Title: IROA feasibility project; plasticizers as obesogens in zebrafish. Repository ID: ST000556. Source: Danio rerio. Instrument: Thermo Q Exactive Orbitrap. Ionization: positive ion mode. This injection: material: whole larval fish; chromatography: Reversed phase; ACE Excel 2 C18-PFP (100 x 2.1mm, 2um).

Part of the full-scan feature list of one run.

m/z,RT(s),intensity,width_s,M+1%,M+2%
89.507,757,7.4e4,2,-,-
246.149,757,5.8e4,3,-,-
79.018,758,1.7e5,3,-,-
257.210,758,6.3e4,3,-,-
70.013,758,2.2e5,36,-,-
279.192,758,5.8e4,4,18,-
239.201,758,3.9e4,5,-,-
357.120,758,5.3e4,3,21,-
202.086,758,1.0e5,3,10,-
90.977,758,8.9e4,113,-,-
364.223,758,4.3e4,3,34,-
191.143,758,4.0e4,3,-,-
82.537,759,1.4e5,37,-,-
598.450,759,8.3e4,5,38,-
85.101,759,6.4e4,3,-,-
293.152,759,3.8e4,3,-,-
272.257,759,2.4e5,3,20,-
79.018,760,1.6e5,2,-,-
295.190,761,2.9e5,3,20,-
330.227,761,7.9e4,3,17,-
239.127,761,5.3e4,3,-,-
217.104,761,4.9e4,3,30,-
267.194,761,4.1e4,3,-,-
335.218,761,1.2e5,4,21,-
200.201,761,8.9e4,5,14,-
288.289,761,8.3e4,3,23,-
89.507,761,7.5e4,4,-,-
335.183,761,5.1e4,3,20,-
313.236,762,7.6e4,5,26,-
120.081,762,1.5e5,2,7,-
224.091,762,4.4e4,2,-,-
88.076,762,1.2e5,30,-,-
236.222,763,6.3e4,3,-,-
219.195,763,1.2e5,3,10,-
299.257,763,8.0e4,3,21,-
317.268,763,3.7e4,3,23,-
89.507,764,6.3e4,3,-,-
244.226,764,4.2e4,3,-,-
200.237,765,5.7e4,3,18,-
186.185,765,6.5e4,3,-,-
196.591,766,7.1e4,3,28,-
339.153,766,4.7e4,3,19,-
187.585,766,4.1e4,2,-,-
221.117,766,3.8e4,3,-,-
225.148,766,7.4e4,3,14,-
460.270,766,4.7e4,2,25,-
437.193,767,2.4e5,3,27,5
415.212,767,1.2e5,3,26,-
432.237,767,6.7e4,3,26,-
453.165,767,5.5e4,3,26,-
299.256,767,1.3e5,3,20,-
281.247,767,1.4e5,2,22,-
171.138,767,1.3e5,3,11,-
153.127,767,8.5e4,3,8,-
339.250,767,6.7e4,2,21,-
197.153,767,5.1e4,7,-,-
334.294,767,4.3e4,2,-,-
332.119,768,1.2e5,3,30,15
219.138,768,4.0e4,3,-,-
297.081,768,2.1e5,3,27,17
223.063,768,1.7e5,3,-,-
197.537,768,1.2e5,3,29,-
315.092,768,6.0e4,3,25,-
367.172,768,3.9e4,3,23,-
219.175,768,1.2e5,3,18,-
353.144,769,4.5e4,12,-,-
79.018,769,1.6e5,1,-,-
183.174,770,5.6e4,6,-,-
89.506,771,5.8e4,1,-,-
205.158,771,4.0e4,32,19,-
227.200,772,1.9e5,3,14,-
249.182,772,1.5e5,3,14,-
79.018,772,1.4e5,3,-,-
244.226,772,4.1e4,3,18,-
338.289,772,3.8e4,3,-,-
227.128,773,1.3e5,3,14,-
200.201,773,1.0e5,4,14,-
209.154,773,4.8e4,3,18,-
227.164,773,1.1e5,3,16,-
249.109,773,8.6e4,3,12,-
79.018,773,1.4e5,1,-,-
89.507,773,6.0e4,3,-,-
90.507,774,4.8e4,25,-,-
251.164,774,2.6e5,3,16,-
231.158,774,6.3e4,3,-,-
167.107,774,4.5e4,3,-,-
79.018,775,1.4e5,1,-,-
253.141,775,5.8e4,3,15,-
299.220,775,1.3e5,3,17,-
277.237,775,1.1e5,3,18,-
89.506,775,6.2e4,2,-,-
288.289,775,4.9e4,3,27,-
294.262,775,1.1e5,3,16,-
401.288,775,4.1e4,3,25,-
131.533,776,5.5e4,24,-,-
79.018,776,1.4e5,1,-,-
528.409,776,5.7e4,8,32,-
323.219,776,6.2e4,7,21,-
79.018,777,1.4e5,4,-,-
265.178,777,9.4e4,3,18,-
223.169,777,5.0e4,36,-,-
185.153,777,9.0e4,8,15,-
82.022,777,5.2e4,16,-,-
317.268,778,2.4e5,2,20,-
258.279,778,1.4e5,3,-,-
334.294,778,1.3e5,3,18,-
339.250,778,2.9e5,3,20,-
219.138,778,1.4e5,3,28,-
263.237,778,7.2e4,2,19,-
656.492,778,4.1e4,5,36,-
233.210,779,2.7e5,3,16,-
484.382,779,1.0e5,9,30,-
250.238,779,7.4e4,3,17,-
107.070,779,4.1e4,3,-,-
215.163,779,6.3e4,3,-,-
241.107,780,8.6e4,2,11,-
89.507,780,6.5e4,3,-,-
127.111,780,4.8e4,3,-,-
200.201,780,4.1e4,3,-,-
233.190,780,1.2e5,3,24,-
170.056,781,3.7e4,2,-,-
79.018,781,1.3e5,1,-,-
227.200,781,7.7e4,3,17,-
445.312,781,3.8e4,5,25,-
440.358,782,1.5e5,6,-,-
104.107,782,6.8e4,3,-,-
256.263,782,4.5e4,4,25,-
568.337,782,4.8e4,2,29,-
378.213,782,4.1e4,3,21,-
89.507,782,6.0e4,3,-,-
281.172,783,6.4e4,3,19,-
79.018,783,1.3e5,3,-,-
401.288,784,9.3e4,5,22,-
197.190,784,7.6e4,11,17,-
396.332,784,2.0e5,9,26,-
379.303,784,5.2e4,6,33,-
457.203,785,4.3e4,3,-,-
179.106,786,3.1e5,3,12,-
252.196,786,4.6e4,3,-,-
307.188,787,6.0e4,27,-,-
335.279,787,1.3e5,6,22,-
79.018,787,1.2e5,3,-,-
141.091,787,5.8e4,4,-,-
352.304,787,2.5e5,6,20,-
357.261,787,1.2e5,6,-,-
213.185,787,5.4e4,5,17,-
255.232,788,4.7e4,5,16,-
295.190,789,3.0e5,3,22,-
317.172,789,1.5e5,3,19,-
79.018,789,1.2e5,3,-,-
217.122,789,1.1e5,5,18,-
214.253,789,1.2e5,4,-,-
197.153,789,1.8e5,3,13,-
89.507,789,5.5e4,4,-,-
308.279,790,2.1e5,6,20,-
484.382,790,6.1e4,3,23,-
313.233,790,2.2e5,10,20,-
291.252,790,1.9e5,6,16,-
88.076,791,1.2e5,13,-,-
90.507,791,4.2e4,2,-,-
163.075,792,6.8e4,2,12,-
440.358,792,8.5e4,3,28,-
221.117,792,5.9e4,3,19,-
105.033,792,4.8e4,3,-,-
253.179,793,7.4e4,3,23,-
79.018,793,1.1e5,4,-,-
89.507,794,4.7e4,2,-,-
269.209,794,1.9e5,6,18,-
247.226,794,1.1e5,5,17,-
199.169,794,1.1e5,4,13,-
264.253,794,4.0e4,5,-,-
149.059,794,8.4e4,3,10,-
107.049,795,9.1e4,2,-,-
205.122,795,8.5e4,2,12,-
401.288,795,4.6e4,3,25,-
115.075,796,4.8e4,4,-,-
396.332,796,1.1e5,4,-,-
297.242,797,3.7e4,3,-,-
259.189,797,8.1e4,3,14,-
147.065,797,4.0e4,3,-,-
129.055,797,3.6e4,3,-,-
315.195,799,4.3e4,3,18,-
267.172,799,3.8e4,2,-,-
357.261,799,6.8e4,4,-,-
255.232,799,4.6e4,3,19,-
352.305,799,1.4e5,4,20,-
88.076,799,1.2e5,5,-,-
335.279,799,7.5e4,4,22,-
129.070,800,4.8e4,2,-,-
221.117,801,1.0e5,3,15,-
89.507,801,5.0e4,1,-,-
193.123,801,4.7e4,3,14,-
163.075,801,3.7e4,3,-,-
79.018,801,1.0e5,3,-,-
383.165,802,1.9e5,3,20,-
378.213,802,6.3e4,3,-,-
308.279,802,1.3e5,4,20,-
291.252,802,1.1e5,4,16,-
313.234,803,1.2e5,4,21,-
82.537,803,7.5e4,25,-,-
267.172,803,1.7e5,3,16,-
79.018,803,9.3e4,2,-,-
289.154,803,4.6e4,2,-,-
178.568,804,1.1e5,3,22,-
149.059,804,9.0e4,3,17,-
121.028,804,4.4e4,3,-,-
79.018,805,8.7e4,1,-,-
89.507,805,4.8e4,4,-,-
90.507,805,4.5e4,31,-,-
200.201,807,1.2e5,3,16,-
89.506,807,4.6e4,2,-,-
396.332,807,9.7e4,3,25,-
79.018,807,9.6e4,2,-,-
378.213,808,6.6e4,3,18,-
127.111,808,4.5e4,4,-,-
401.287,808,4.0e4,3,24,-
383.165,808,4.0e4,3,24,-
88.076,808,1.2e5,48,-,-
301.215,808,8.8e4,2,18,-
85.101,808,4.3e4,4,-,-
247.226,809,8.4e4,5,17,-
182.190,809,5.0e4,3,-,-
269.209,809,1.9e5,5,15,-
79.018,809,9.1e4,2,-,-
89.507,809,5.3e4,4,-,-
185.153,811,1.1e5,3,12,-
167.142,811,5.0e4,3,-,-
335.279,811,2.7e5,3,19,-
357.261,811,2.4e5,3,18,-
249.184,811,9.1e4,3,13,-
79.018,811,8.7e4,4,-,-
211.169,811,3.7e4,32,-,-
355.224,811,6.1e4,2,13,-
181.065,811,4.1e4,3,-,-
89.507,813,4.5e4,4,-,-
155.070,814,6.5e4,3,-,-
149.059,815,1.4e5,3,13,-
315.122,815,5.5e4,3,23,-
229.143,815,7.9e4,3,-,-
322.271,815,7.5e4,2,20,-
282.279,815,6.9e4,3,22,-
251.124,815,4.0e4,3,-,-
228.269,815,1.9e5,8,19,-
430.887,816,9.0e4,2,11,78
428.891,816,4.6e4,2,-,-
199.169,816,1.7e5,4,13,-
181.159,816,4.7e4,4,-,-
79.018,816,7.9e4,3,-,-
499.314,817,4.0e4,3,27,-
444.307,817,1.1e5,3,28,-
271.227,817,9.1e4,3,17,-
457.302,817,7.2e4,3,21,-
437.205,817,6.7e4,3,-,-
89.507,818,5.0e4,4,-,-
324.286,819,2.7e5,3,17,-
85.076,819,4.4e4,1,-,-
264.253,819,1.0e5,3,17,-
79.018,820,9.1e4,4,-,-
89.506,820,4.0e4,2,-,-
117.070,820,4.0e4,3,-,-
153.127,821,3.9e4,3,-,-
392.253,821,3.8e4,3,-,-
170.097,821,5.7e4,3,-,-
159.138,822,4.0e4,6,-,-
81.521,822,2.9e5,2,-,-
251.128,822,5.3e4,3,16,-
85.076,822,6.3e4,1,-,-
258.279,823,2.4e5,3,17,-
79.018,823,7.7e4,1,-,-
282.279,823,6.8e4,3,18,-
89.506,823,3.8e4,6,-,-
322.271,823,6.4e4,3,25,-
240.232,824,9.2e4,24,-,-
271.227,824,7.3e4,7,19,-
79.018,824,7.0e4,2,-,-
211.206,824,4.8e4,6,-,-
81.521,825,2.7e5,3,-,-
70.013,825,7.2e4,8,-,-
117.070,826,4.8e4,3,-,-
319.223,826,4.7e4,4,21,-
90.507,826,4.0e4,6,-,-
297.241,827,7.4e4,4,21,-
255.232,827,4.5e4,3,20,-
81.521,827,2.5e5,3,-,-
325.144,827,1.1e5,3,22,-
251.070,828,2.0e5,3,15,-
197.096,828,5.8e4,3,22,-
370.200,828,4.6e4,3,25,-
289.178,828,4.2e4,4,17,-
267.195,828,7.7e4,3,18,-
89.507,828,3.8e4,9,-,-
277.178,829,4.2e4,3,-,-
221.117,829,7.9e4,3,14,-
85.076,829,5.1e4,1,-,-
81.521,830,2.4e5,2,-,-
219.174,830,9.1e4,3,16,-
271.227,830,7.3e4,3,18,-
79.018,830,7.0e4,7,-,-
237.184,830,5.1e4,3,18,-
260.201,830,4.9e4,3,23,-
90.507,830,3.8e4,3,-,-
125.060,831,5.1e4,2,-,-
85.076,832,4.6e4,1,-,-
81.521,832,2.5e5,3,-,-
193.158,833,4.1e4,3,-,-
297.081,834,1.9e5,3,28,16
223.063,834,1.6e5,3,-,-
167.055,834,1.3e5,3,-,-
445.254,834,1.1e5,3,25,-
190.071,834,1.1e5,3,-,-
149.045,834,8.1e4,3,-,-
427.068,834,8.1e4,3,33,25
406.139,834,7.8e4,2,38,20
405.263,834,6.3e4,3,31,-
420.155,834,4.9e4,3,44,22
84.058,834,4.2e4,15,-,-
266.150,834,4.2e4,3,-,-
79.018,835,6.4e4,2,-,-
243.135,835,5.3e4,3,16,-
281.247,835,5.0e4,4,19,-
321.239,835,4.5e4,3,22,-
299.257,835,4.0e4,3,27,-
221.153,835,5.7e4,3,-,-
79.018,835,5.7e4,2,-,-
271.227,835,5.5e4,3,18,-
89.506,837,3.8e4,3,-,-
255.232,838,6.6e4,3,17,-
377.266,838,6.4e4,4,25,-
305.267,838,5.9e4,6,24,-
355.283,838,3.9e4,5,-,-
81.520,838,2.2e5,2,-,-
327.250,838,6.9e4,3,14,-
237.184,838,6.0e4,3,-,-
79.018,838,5.6e4,2,-,-
322.293,838,5.5e4,4,21,-
272.257,838,3.8e4,3,19,-
349.270,839,3.9e4,3,24,-
81.520,840,2.0e5,4,-,-
79.018,840,5.3e4,1,-,-
325.143,840,1.5e5,3,21,-
90.507,841,4.0e4,9,-,-
707.167,841,5.5e4,19,64,-
271.227,842,5.4e4,3,20,-
410.348,844,7.1e4,3,27,-
702.214,844,6.3e4,17,-,-
197.153,844,3.9e4,4,14,-
209.154,844,2.0e5,3,13,-
153.091,844,1.4e5,3,9,-
327.076,844,1.1e5,2,21,-
703.215,845,4.2e4,16,-,-
85.076,846,7.7e4,1,-,-
207.174,846,4.2e4,3,-,-
90.507,847,4.2e4,5,-,-
295.227,848,4.5e4,4,18,-
366.320,848,2.0e5,3,18,-
283.224,848,1.5e5,3,17,-
261.242,848,9.5e4,3,17,-
371.277,848,8.9e4,3,20,-
349.294,849,1.0e5,3,26,-
233.190,849,3.7e4,3,19,-
84.058,849,4.0e4,7,-,-
300.289,849,4.7e4,4,26,-
363.220,850,2.1e5,3,21,5
271.227,850,5.1e4,3,-,-
79.018,850,4.9e4,12,-,-
385.201,850,3.9e4,3,20,-
199.169,850,9.6e4,3,12,-
85.076,851,6.3e4,1,-,-
81.521,851,1.6e5,1,-,-
306.205,852,6.6e4,3,20,-
161.096,852,2.8e5,3,11,-
308.221,852,2.6e5,3,23,-
315.135,852,2.1e5,3,17,8
255.232,852,9.1e4,3,14,-
337.211,852,7.4e4,3,18,-
175.112,852,5.2e4,2,-,-
320.220,852,4.8e4,3,23,-
181.086,852,3.9e4,3,-,-
90.507,852,3.9e4,3,-,-
335.234,852,7.6e4,3,23,-
336.215,852,7.2e4,3,-,-
316.321,852,6.3e4,4,25,-
163.075,852,4.4e4,3,-,-
322.293,853,2.2e5,3,24,-
327.250,853,1.8e5,3,19,-
305.267,853,1.8e5,3,20,-
88.076,853,1.1e5,2,-,-
81.521,853,1.7e5,3,-,-
90.507,853,3.6e4,3,-,-
213.185,854,6.5e4,4,14,-
365.265,854,4.5e4,6,34,-
88.076,855,1.1e5,6,-,-
85.076,855,7.9e4,1,-,-
546.401,855,4.0e4,5,34,-
81.521,855,1.5e5,3,-,-
283.262,856,1.2e5,3,18,-
163.075,857,1.0e5,3,9,-
365.135,857,1.0e5,3,22,-
343.154,857,4.1e4,3,-,-
218.153,857,9.3e4,3,-,-
